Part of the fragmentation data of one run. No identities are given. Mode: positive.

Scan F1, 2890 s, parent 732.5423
184.002|100 184.988|22 185.977|10 714.706|3

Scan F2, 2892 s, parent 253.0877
235.154|100 194.961|80 210.989|71 192.995|50 236.278|31 217.211|23 196.021|19 138.117|16 225.161|7 123.145|7 137.096|7 177.099|7 169.030|6 179.217|6 109.141|6 111.140|6 197.117|5 164.087|5 175.215|4 189.167|4 138.994|4 97.100|4

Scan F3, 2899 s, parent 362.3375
344.349|100 345.254|27 123.150|14 136.931|13 270.259|12 304.338|11 302.265|9 316.020|8 300.939|6 165.076|6 246.149|6 189.001|6 176.168|6 243.307|5 300.247|5 343.344|5 162.124|5 202.926|4 306.287|4 157.180|4 220.248|4 276.203|4

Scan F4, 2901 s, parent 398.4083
380.384|100 299.205|56 381.309|31 199.066|20 370.391|20 309.294|16 338.354|9 354.426|9 328.375|8 198.241|7 356.416|7 339.185|6 269.236|6 340.221|5 325.304|5 362.275|5 254.237|4 212.263|4 341.038|4 123.078|4 294.909|4 270.286|4

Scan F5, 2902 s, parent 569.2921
457.169|100 401.106|18 513.231|15

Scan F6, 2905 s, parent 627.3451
339.342|100 341.337|64 609.608|56 342.323|49 315.029|38 608.668|33 569.366|23 345.316|19 553.685|16 585.031|14 567.560|13 271.280|11 340.268|11 610.398|10 343.342|9 265.235|8 433.379|7 353.131|7 189.192|6 469.491|6 131.041|6 483.446|6

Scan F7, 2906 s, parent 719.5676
183.990|100 701.640|19

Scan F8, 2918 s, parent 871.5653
283.019|100 611.541|74 505.233|20 313.253|20 261.037|17 589.517|17 369.280|16 295.241|10 269.226|10 184.073|10 343.264|9 371.293|6 95.085|6 387.292|6 863.925|5 305.247|5 213.160|5 180.033|5 407.254|5 459.886|4 613.476|4 97.100|4

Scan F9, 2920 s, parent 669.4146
499.239|100 555.309|14 443.178|14 500.248|8 298.884|6 447.884|6 545.999|6 189.948|6 133.858|5 137.854|5 172.190|5 424.201|5

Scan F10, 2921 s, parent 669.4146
611.441|100 651.609|68 652.483|27 607.646|15 593.499|14 311.234|12 483.455|11 295.311|11 613.496|10 570.530|10 609.796|10 597.902|9 650.781|9 633.584|9 351.070|8 580.899|8 545.530|7 634.629|7 427.357|7 527.681|6 571.553|6 413.256|6

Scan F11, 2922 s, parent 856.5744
183.993|100 184.990|29 838.758|21 769.582|20 671.697|8 657.737|8 599.819|7 839.738|6 796.803|6 797.753|6 764.943|5 628.166|4 649.634|4 741.559|4 600.426|4 186.080|4 527.525|3 820.690|3 768.854|3 754.894|3 770.712|3 570.610|3

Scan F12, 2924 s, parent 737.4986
483.408|100 482.416|83 719.715|39 184.043|36 678.510|34 596.553|30 677.519|28 679.676|22 639.509|19 720.530|17 718.578|14 552.679|12 464.484|11 465.382|8 595.719|8 701.639|8 378.378|8 379.331|7 661.652|6 676.711|6 675.767|5 699.237|5

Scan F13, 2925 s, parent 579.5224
266.184|100 265.182|97 239.169|51 240.162|45 322.243|38 504.517|28 321.258|24 247.171|19 248.197|17 267.174|14 561.524|13 134.978|12 151.041|10 295.287|8 149.041|8 165.056|8 122.982|8 136.988|8 522.503|8 505.520|8 163.052|6 166.147|6

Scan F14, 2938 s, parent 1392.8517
1277.888|100 1252.699|91 1374.472|86 558.746|84 616.602|81 881.669|71 882.697|70 909.019|61 1289.174|60 1044.629|60 1164.000|54 901.735|51 1103.909|49 1279.092|47 1178.081|44 841.616|44 968.043|42 531.604|41 1046.957|40 860.597|39 895.630|37 600.577|35

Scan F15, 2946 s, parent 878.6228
860.672|100 536.569|34 819.668|16 818.756|7 861.805|7 820.719|6 577.636|4 554.591|4 617.638|3 184.129|2 518.678|2 802.687|2

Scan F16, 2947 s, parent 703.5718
184.023|100 685.562|10 686.638|3

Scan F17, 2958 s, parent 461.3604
289.083|100 303.170|79 141.031|68 155.057|64 99.032|40 85.086|34 307.135|34 321.170|32 148.916|15 113.038|9 443.436|5 83.092|4 167.030|3

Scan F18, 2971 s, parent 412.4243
394.478|100 395.440|15 301.215|10 352.360|5 338.363|5 217.115|2 353.315|2

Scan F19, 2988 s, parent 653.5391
387.209|100 635.578|93 636.517|67 597.495|61 342.305|52 343.337|31 341.271|31 595.399|30 331.187|29 339.359|23 593.646|19 173.078|18 371.392|18 215.127|17 171.057|15 265.275|14 297.238|14 577.480|13 198.984|12 141.005|12 311.370|11 200.113|11

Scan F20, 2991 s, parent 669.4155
611.446|100 651.572|31 488.539|21 652.556|13 250.204|13 593.596|10 489.539|10 650.574|8 311.321|8 609.491|7 633.721|5 545.551|5 484.476|4 251.269|4 507.768|4 295.281|3 581.555|3 456.488|3 506.578|3 634.624|3 475.532|3 616.214|3

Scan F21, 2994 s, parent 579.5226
265.246|100 266.242|99 239.212|51 322.303|43 240.201|42 504.555|29 321.277|29 248.251|22 247.259|19 267.311|16 323.307|14 135.059|13 137.022|12 561.569|11 165.102|11 123.062|9 237.183|8 151.087|8 149.078|8 505.591|8 163.091|8 238.196|7

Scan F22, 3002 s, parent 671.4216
653.726|100 613.522|93 612.532|75 652.790|36 614.630|31 611.683|29 615.625|15 627.901|13 595.627|11 629.484|11 654.633|10 636.749|9 541.440|9 583.662|9 610.754|8 640.778|8 326.292|8 497.548|8 337.240|8 635.582|8 477.556|7 307.317|7

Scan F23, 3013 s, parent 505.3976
487.522|100 488.480|25 447.465|16 497.121|16 486.579|15 469.568|10 445.460|6 443.423|6 461.565|6 281.239|5 449.438|5 435.434|5 460.458|5 305.242|4 496.355|4 463.454|4 351.194|4 477.390|4 265.303|3 470.349|3 175.163|3 405.407|3

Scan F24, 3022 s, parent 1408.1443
704.654|100 703.760|97 887.720|71 886.861|55 705.593|24 888.648|24 886.146|5 718.630|4 717.669|4 686.672|3 685.642|3

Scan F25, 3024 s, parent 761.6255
183.980|100 185.087|13 703.676|12 743.803|9 576.594|9 702.457|6 663.593|5 620.767|3 497.532|3 523.441|3 701.710|2

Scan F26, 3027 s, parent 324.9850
307.264|100 265.176|28 289.233|19 267.124|12 151.124|9 279.170|9 283.326|9 271.307|8 211.076|7 183.101|7 269.223|7 137.048|7 253.183|6 251.260|6 223.152|6 237.206|6 250.085|6 266.195|5 127.103|5 290.275|5 123.104|4 297.228|4

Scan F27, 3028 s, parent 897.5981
703.688|100 637.739|32 712.568|29 879.943|21 879.324|20 838.737|19 711.778|18 525.222|11 527.226|11 795.698|11 876.229|11 351.666|10 522.284|9 736.432|9 839.729|8 487.517|8 819.851|8 615.717|8 785.887|7 212.241|7 553.230|7 853.476|6

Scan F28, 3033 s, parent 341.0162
325.011|100 285.285|18 267.252|8 95.035|7 97.128|7 109.061|5 123.146|4 323.324|4 111.049|4 85.057|3 137.010|3 83.116|3 326.999|2 249.229|2

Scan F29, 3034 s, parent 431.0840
343.003|100 342.040|22 341.028|18 360.997|15 360.084|3 358.980|3

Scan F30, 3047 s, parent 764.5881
706.587|100 579.568|42 623.583|13 183.958|8 578.582|8 577.560|6 666.514|6

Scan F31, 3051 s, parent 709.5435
184.073|100 185.077|34 186.077|25 125.000|3 187.081|3

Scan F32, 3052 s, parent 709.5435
184.007|100 184.968|35 185.963|19

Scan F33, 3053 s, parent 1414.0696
706.795|100 707.603|86 708.501|20 721.606|15 720.617|12 890.635|7 889.635|4 1353.993|4 722.595|3 1355.068|2

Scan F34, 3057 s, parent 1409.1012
889.652|100 706.618|81 703.645|64 890.677|51 707.611|34 704.683|28 720.636|9 721.658|4 717.645|3 685.645|2 887.823|2

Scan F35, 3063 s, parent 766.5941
184.073|100 583.469|57 707.460|34 146.982|33 561.486|19 625.513|18 668.458|16 185.077|10 341.304|5 186.077|4

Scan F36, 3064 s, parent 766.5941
707.549|100 708.607|63 625.619|49 583.554|17 668.577|12 184.002|9 748.671|6 749.667|3 581.673|3 624.626|3 623.678|3 728.706|3 341.267|3 584.587|3

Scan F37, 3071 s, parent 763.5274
184.073|100 665.455|52 185.077|15 578.521|10 704.468|8 186.077|3 580.480|3

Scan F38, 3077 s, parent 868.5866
683.668|100 781.578|57 728.675|54 564.381|50 850.544|50 287.028|44 584.373|32 770.614|32 808.554|30 810.833|24 851.994|22 767.583|22 609.719|21 627.675|21 661.777|18 587.647|17 727.946|17 283.083|14 851.291|14 655.600|13 208.006|13 780.680|11

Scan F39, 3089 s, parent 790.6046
732.581|100 605.615|53 649.576|25 183.983|17 604.623|9 772.648|6 692.551|5 603.594|4

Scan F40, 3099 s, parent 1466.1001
733.647|100 732.671|64 734.611|53 747.670|14 746.661|9 748.635|8 916.685|7 1407.074|5 917.678|5 915.684|2

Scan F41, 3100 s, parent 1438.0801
732.616|100 706.584|93 746.601|15 720.604|13 915.635|7 889.645|6 1379.071|5 733.619|2

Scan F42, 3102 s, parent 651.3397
295.257|100 634.393|75 322.028|53 633.676|30 277.264|10 341.314|7 632.262|4

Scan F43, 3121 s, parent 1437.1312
732.619|100 915.653|93 705.649|63 746.645|9 916.629|6 706.634|6 733.571|6 719.609|4 888.720|2

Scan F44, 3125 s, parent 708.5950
184.073|100 185.077|36 186.078|25 187.081|3 125.000|3

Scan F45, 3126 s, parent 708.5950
183.999|100 184.994|35 186.007|20 689.697|4 690.790|3

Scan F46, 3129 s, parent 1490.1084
758.677|100 732.677|88 772.717|14 746.721|14 941.810|6 915.714|5 1431.177|5

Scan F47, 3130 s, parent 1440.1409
184.073|100 185.077|16 125.000|12 186.077|5 98.984|4

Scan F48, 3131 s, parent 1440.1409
733.615|100 916.724|92 706.660|74 917.673|74 734.598|65 732.651|62 707.632|51 705.648|33 915.685|32 918.642|16 735.599|12 708.603|11 747.634|10 748.648|7 746.631|7 720.702|5 721.668|4 1380.045|3 719.640|3 889.728|2 890.726|2 1381.094|2

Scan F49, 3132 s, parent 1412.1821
706.711|100 705.763|79 889.768|61 888.753|34 707.687|28 890.774|20 720.725|5 719.756|3

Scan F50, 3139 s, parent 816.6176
631.646|100 757.578|63 758.660|41 184.056|25 718.575|19 630.684|19 633.612|14 629.683|12 799.728|10 798.739|8 756.699|4 675.589|2

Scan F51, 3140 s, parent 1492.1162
759.654|100 733.645|92 760.643|64 732.646|62 758.643|61 734.629|47 747.644|14 773.621|13 1433.137|10 746.616|9 774.657|9 772.645|8 748.625|7 942.719|7 916.673|6 943.776|5 915.707|4 917.753|4 941.703|3

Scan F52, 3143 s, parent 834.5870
183.991|100 185.008|22 649.589|17 747.661|8 186.005|7 207.945|4 627.611|4 736.761|2

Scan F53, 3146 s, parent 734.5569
184.034|100 185.017|27 186.020|10

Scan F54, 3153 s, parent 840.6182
655.656|100 782.650|71 654.646|14 653.764|9 781.780|5 822.840|5 629.724|3

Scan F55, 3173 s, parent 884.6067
824.518|100 502.396|51 628.425|45 825.673|22 504.516|14 478.486|14 604.407|13 627.540|10 866.150|9 826.467|8 503.411|7 605.567|7 690.768|6 310.059|6 866.807|6 575.642|5 641.595|5 606.737|5 797.742|5 600.383|5 759.776|4 840.772|4

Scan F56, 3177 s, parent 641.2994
624.204|100 267.270|81 340.026|34 249.243|5 622.257|4

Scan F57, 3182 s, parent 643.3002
626.150|100 267.193|34 269.277|15 341.982|14 268.310|8 340.083|6 341.027|5 624.575|3 263.212|2

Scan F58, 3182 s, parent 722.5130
364.283|100 359.294|34 184.025|26 704.576|13 185.002|5 597.587|4 598.577|4 362.270|3 266.272|3

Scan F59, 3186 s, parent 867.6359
809.621|100 808.567|17 656.645|14 849.718|13 807.541|8 607.544|7 184.022|4 850.807|3 682.758|3 832.208|2 645.722|2 771.025|2 655.664|2 684.436|2

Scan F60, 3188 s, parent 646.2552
628.613|100 627.696|74 629.525|29 360.446|21 589.450|20 588.534|14 611.574|11 586.985|11 610.443|10 334.402|9 557.650|9 602.673|9 383.168|9 281.290|8 587.819|8 388.474|7 229.182|7 601.599|7 361.388|7 533.605|6 274.272|6 591.725|6

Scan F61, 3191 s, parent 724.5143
365.269|100 364.286|88 366.259|42 360.290|35 706.590|29 359.275|23 705.566|22 361.268|19 183.997|5 599.632|3 267.232|3 186.087|2

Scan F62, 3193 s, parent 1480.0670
759.707|100 721.659|100 760.710|96 722.662|83 761.696|66 720.637|52 758.748|34 736.732|25 723.722|20 773.708|19 1422.411|18 735.710|15 690.694|13 791.846|12 774.745|10 1136.102|10 944.702|9 775.767|8 732.794|8 906.738|7 1214.470|6 737.833|5

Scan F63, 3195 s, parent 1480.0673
759.708|100 721.696|87 760.712|60 720.734|54 722.731|47 758.699|47 773.720|15 774.696|14 1421.220|14 735.663|14 734.674|13 736.834|9 790.703|7 943.790|5 942.875|5 905.828|5 747.671|4 772.826|4 905.042|4 941.890|4 903.936|4 844.917|3

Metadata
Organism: Homo sapiens
Mass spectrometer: LTQ Orbitrap Velos
Method: lipidomics, positive mode
Treatment: MERS-CoV delta16 mutant infection
Time: 12 hours
Material: Calu-3 2B4 cells
Project: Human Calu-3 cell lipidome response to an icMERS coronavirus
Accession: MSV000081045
